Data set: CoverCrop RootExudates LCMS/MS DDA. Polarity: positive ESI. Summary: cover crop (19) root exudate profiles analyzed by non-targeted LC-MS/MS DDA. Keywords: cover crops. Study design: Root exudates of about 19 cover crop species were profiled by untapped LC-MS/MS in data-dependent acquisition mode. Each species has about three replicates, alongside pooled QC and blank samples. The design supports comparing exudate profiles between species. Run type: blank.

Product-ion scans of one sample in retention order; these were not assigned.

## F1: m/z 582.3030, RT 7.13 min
mz_array = { 582.3101,479.2442,193.1249,480.2466,497.2654,560.3288,301.0836,437.2270,403.2115,306.2504,335.1785,546.3259,161.0537,181.0878 };
intensity_array = { 100,46,31,25,21,15,14,13,12,12,11,11,11,11 };

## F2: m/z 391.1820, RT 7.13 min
mz_array = { 333.1786,331.2024,333.2095,373.2048,292.1513,293.1435,225.1090,149.0260,347.2330,168.1006,149.0595,163.0813,179.1114,187.1093 };
intensity_array = { 100,87,64,49,38,36,35,34,34,33,32,31,29,29 };

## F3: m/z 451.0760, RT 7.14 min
mz_array = { 207.0657,229.0502,231.1757,205.0640,434.1936,433.2600,272.2008,171.0118,138.0214,205.0475,253.1167,207.0719,433.2265,135.0875 };
intensity_array = { 100,89,69,56,56,54,54,53,50,47,46,40,35,34 };

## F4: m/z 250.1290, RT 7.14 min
mz_array = { 235.1352,222.1335,221.1258,234.1283,222.1233,105.0670,178.1644,236.1388,220.1167,220.1068,151.0270,115.0591,221.1142,110.1042 };
intensity_array = { 100,16,16,12,11,10,8,7,7,6,6,6,6,6 };

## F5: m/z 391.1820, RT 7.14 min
mz_array = { 333.1752,333.2038,373.1984,251.1051,305.1562,293.1379,345.2133,230.1508,264.1267,303.1880,210.1094,374.2029,332.1885,250.1907 };
intensity_array = { 100,51,49,35,34,31,29,27,26,26,26,26,25,25 };

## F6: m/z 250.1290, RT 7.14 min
mz_array = { 235.1369,222.1249,221.1218,236.1442,111.0844,220.1127,236.1344,119.0890,93.0712,147.1207,133.1017,221.1317,121.0280,79.0596 };
intensity_array = { 100,16,11,11,8,7,7,6,6,5,5,5,4,4 };

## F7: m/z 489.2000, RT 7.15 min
mz_array = { 256.1424,449.1264,282.1780,453.3145,454.2113,471.2628,193.0840,112.1119,225.0812,121.1010,123.0826,261.1566,109.1011,251.1259 };
intensity_array = { 100,74,68,63,48,48,46,45,45,44,44,44,43,43 };

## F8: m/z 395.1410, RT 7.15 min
mz_array = { 255.1043,255.2161,254.2141,104.1076,135.0780,154.1272,309.1140,119.0913,335.2184,254.2228,159.1054,175.1597,279.1710,330.2407 };
intensity_array = { 100,92,77,75,70,64,49,48,48,36,35,35,30,30 };

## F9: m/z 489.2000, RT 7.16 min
mz_array = { 171.1231,145.1066,404.1478,408.2656,151.0786,181.0644,308.1358,125.0998,331.1552,471.3043,389.2828,265.1693,367.1312,149.0359 };
intensity_array = { 100,88,81,78,73,71,71,63,63,62,60,57,56,55 };

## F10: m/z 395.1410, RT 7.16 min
mz_array = { 255.1032,109.1004,309.1127,104.1113,104.1030,112.1178,254.2134,355.1549,255.0923,135.0829,87.0706,104.1175,359.2341,139.0735 };
intensity_array = { 100,51,50,44,39,37,33,31,28,26,26,25,23,23 };

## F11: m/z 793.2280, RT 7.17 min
mz_array = { 793.2381,542.3470,784.0737,370.9348,517.2817,550.7524,652.3130,734.8893,609.3939,634.3425,657.2469,239.1841,605.1770,726.0232 };
intensity_array = { 100,3,1,1,1,1,1,1,1,1,1,1,1,1 };

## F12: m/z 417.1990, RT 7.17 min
mz_array = { 399.2322,225.1372,225.1079,244.0531,203.1105,335.1183,358.2104,227.1537,360.1836,109.0632,292.1716,376.2238,282.1183,377.1001 };
intensity_array = { 100,77,76,74,70,69,68,63,60,59,57,55,54,51 };

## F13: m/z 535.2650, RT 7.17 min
mz_array = { 472.7331,423.7559,421.2707,313.1956,381.2329,434.2280,317.2185,112.1087,257.1234,391.7095,245.1917,473.3048,263.1382,388.2174 };
intensity_array = { 100,85,84,78,78,74,68,65,63,63,61,61,60,59 };

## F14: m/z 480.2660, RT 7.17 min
mz_array = { 480.2616,463.3012,381.2674,410.2135,462.3026,381.1854,138.0910,181.0696,422.1674,293.1796,175.0999,135.1181,229.1667,440.0257 };
intensity_array = { 100,18,16,16,15,14,14,14,13,12,11,11,11,11 };

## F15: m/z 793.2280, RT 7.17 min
mz_array = { 793.2332,544.3100,460.9208,267.8265,417.2380,660.4211,682.4343,713.4738,785.3782,661.6279,711.2487,648.8296,160.0374,672.7714 };
intensity_array = { 100,4,3,3,3,2,2,2,2,2,2,2,2,2 };

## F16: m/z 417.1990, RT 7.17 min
mz_array = { 377.1711,229.0819,119.0938,377.1938,233.9904,334.8435,319.1521,319.0588,271.1429,235.1432,349.1472,399.2175,244.1524,313.2314 };
intensity_array = { 100,97,86,79,73,72,68,51,51,45,44,44,43,43 };

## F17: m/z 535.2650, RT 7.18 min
mz_array = { 517.2676,336.1177,425.1950,441.0849,272.1621,491.2587,99.0513,396.2098,183.1109,449.1226,161.0935,208.1125,349.2129,436.1180 };
intensity_array = { 100,68,64,61,57,55,54,53,50,48,46,46,46,46 };

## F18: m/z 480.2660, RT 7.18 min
mz_array = { 480.2728,381.7206,273.1583,186.0998,263.1861,355.2634,362.1947,171.0956,126.0588,419.2939,363.0949,121.1014,378.2043,149.0235 };
intensity_array = { 100,41,26,21,21,20,20,18,15,15,14,13,13,13 };

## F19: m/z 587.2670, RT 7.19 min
mz_array = { 207.0684,508.1956,112.1147,335.1310,430.4635,454.7369,542.2617,376.2254,570.3862,381.2083,149.0190,421.1180,489.2239,142.0360 };
intensity_array = { 100,84,74,74,70,57,57,49,43,42,41,41,41,40 };

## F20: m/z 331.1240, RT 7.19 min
mz_array = { 273.1526,159.1215,203.0837,121.0986,117.0701,222.1401,160.0849,189.1030,314.2427,331.1217,137.0978,291.1615,193.0786,149.0955 };
intensity_array = { 100,94,54,51,43,43,40,38,37,37,36,36,36,35 };

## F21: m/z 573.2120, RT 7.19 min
mz_array = { 470.7142,532.1414,152.1048,505.8873,420.2486,530.1620,556.2814,180.1474,555.3812,555.3292,440.2595,487.2533,416.1824,456.2062 };
intensity_array = { 100,94,87,81,79,71,65,63,63,59,57,56,52,52 };

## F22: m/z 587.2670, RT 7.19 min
mz_array = { 388.1573,207.0687,488.2163,544.3032,385.1874,112.1183,367.7159,123.0911,149.0268,387.2659,440.3007,449.2240,433.2117,237.1026 };
intensity_array = { 100,81,63,58,56,54,53,49,47,46,41,40,39,38 };

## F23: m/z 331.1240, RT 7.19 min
mz_array = { 135.1194,188.1152,160.1172,315.1626,119.0850,81.0750,215.1145,250.1362,286.1808,107.0879,173.1432,190.1003,123.0850,291.1526 };
intensity_array = { 100,95,80,75,71,70,70,61,46,45,45,43,43,42 };

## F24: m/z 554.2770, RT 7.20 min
mz_array = { 299.1291,554.2853,133.0857,355.1851,224.1142,436.2372,367.1340,202.1010,169.0866,334.2099,396.6648,428.1745,211.1028,133.0986 };
intensity_array = { 100,85,28,14,11,10,9,9,9,9,9,8,8,7 };

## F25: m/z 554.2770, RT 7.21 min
mz_array = { 299.1337,464.9323,453.7790,173.0523,299.1191,102.0747,135.0781,312.1589,300.1353,123.0803,539.2965,473.3477,527.2867,229.0609 };
intensity_array = { 100,51,50,49,46,40,38,36,30,30,29,28,27,27 };

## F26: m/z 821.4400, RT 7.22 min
mz_array = { 821.4437,425.2069,504.7807,329.1880,481.2677,781.1355,290.1657,749.4908,715.9307,763.3160,683.3276,802.8196,768.3664,653.9285 };
intensity_array = { 100,3,3,3,2,2,2,2,2,2,1,1,1,1 };

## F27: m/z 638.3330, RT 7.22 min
mz_array = { 155.0724,535.2681,241.1098,259.1131,567.3073,517.2599,588.3591,193.1332,437.2323,81.0742,173.0794,260.1204,249.1484,549.2973 };
intensity_array = { 100,40,33,30,25,23,16,16,14,13,13,12,11,11 };

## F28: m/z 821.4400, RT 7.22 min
mz_array = { 425.2078,623.1577,740.3674,788.7626,816.7438,491.2578,673.8406,671.2135,475.2510,519.8398,570.2562,783.3939,813.3525,731.9866 };
intensity_array = { 100,88,88,79,78,67,59,51,46,46,46,44,44,43 };

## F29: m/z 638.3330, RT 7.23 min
mz_array = { 155.0712,345.1638,241.1082,259.1155,193.1248,535.2665,536.2663,431.1889,363.1631,415.3274,567.2844,277.1349,451.3185,567.3092 };
intensity_array = { 100,41,36,25,21,20,14,14,14,14,14,13,13,12 };

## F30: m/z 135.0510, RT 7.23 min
mz_array = { 107.0480,77.0409,107.0556,91.0575,120.0580,77.0353,79.0502,91.0526,115.0604,95.0477,78.0424,117.0753,120.0664,115.0552 };
intensity_array = { 100,64,29,16,15,14,8,8,7,7,4,4,4,4 };
